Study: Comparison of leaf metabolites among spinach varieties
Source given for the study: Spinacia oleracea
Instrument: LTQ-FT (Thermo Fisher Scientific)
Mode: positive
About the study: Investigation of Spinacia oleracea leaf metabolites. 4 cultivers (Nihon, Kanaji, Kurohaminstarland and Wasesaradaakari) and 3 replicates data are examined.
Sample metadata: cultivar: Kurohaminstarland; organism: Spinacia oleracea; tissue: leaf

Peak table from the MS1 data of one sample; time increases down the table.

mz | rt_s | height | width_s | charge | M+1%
1162.562 | 1777 | 4.2e4 | 9 | 1 | 60
349.578 | 1777 | 2.7e4 | 7 | - | -
236.184 | 1777 | 2.7e4 | 7 | - | -
999.479 | 1777 | 2.1e4 | 7 | - | -
347.076 | 1777 | 1.4e4 | 30 | - | -
811.382 | 1779 | 7.8e3 | 56 | - | -
380.023 | 1779 | 6.7e3 | 75 | - | -
501.144 | 1781 | 5.4e4 | 8 | - | -
597.347 | 1781 | 1.9e4 | 14 | - | -
957.505 | 1781 | 1.8e4 | 7 | - | -
540.593 | 1781 | 5.1e3 | 10 | - | -
377.041 | 1786 | 5.0e4 | 62 | - | -
266.232 | 1786 | 3.2e4 | 16 | - | -
376.042 | 1786 | 1.9e4 | 22 | - | -
609.264 | 1786 | 1.2e4 | 66 | - | -
198.185 | 1786 | 1.1e4 | 27 | - | -
503.737 | 1788 | 5.5e4 | 10 | - | -
927.494 | 1788 | 4.7e4 | 10 | - | -
1161.851 | 1788 | 2.0e4 | 10 | - | -
1156.108 | 1790 | 1.5e4 | 10 | 3 | 113
188.019 | 1790 | 9.2e3 | 61 | - | -
540.932 | 1790 | 5.2e3 | 28 | - | -
378.031 | 1792 | 1.9e4 | 21 | - | -
1294.603 | 1794 | 5.1e4 | 10 | 1 | 66
679.368 | 1794 | 2.2e4 | 28 | - | -
503.336 | 1794 | 1.4e4 | 12 | - | -
610.210 | 1794 | 1.3e4 | 39 | - | -
235.165 | 1794 | 5.3e3 | 16 | - | -
266.232 | 1797 | 3.1e4 | 12 | - | -
142.097 | 1797 | 2.5e4 | 40 | - | -
669.144 | 1799 | 4.1e4 | 10 | - | -
551.350 | 1799 | 9.6e3 | 45 | - | -
810.433 | 1799 | 7.2e3 | 16 | 2 | 142
811.918 | 1803 | 2.6e4 | 33 | - | -
1087.572 | 1803 | 2.1e4 | 14 | 3 | 100
280.248 | 1803 | 7.1e3 | 30 | - | -
361.092 | 1803 | 7.1e3 | 16 | - | -
189.018 | 1803 | 5.7e3 | 41 | - | -
224.185 | 1806 | 1.5e4 | 44 | - | -
609.260 | 1806 | 1.4e4 | 55 | - | -
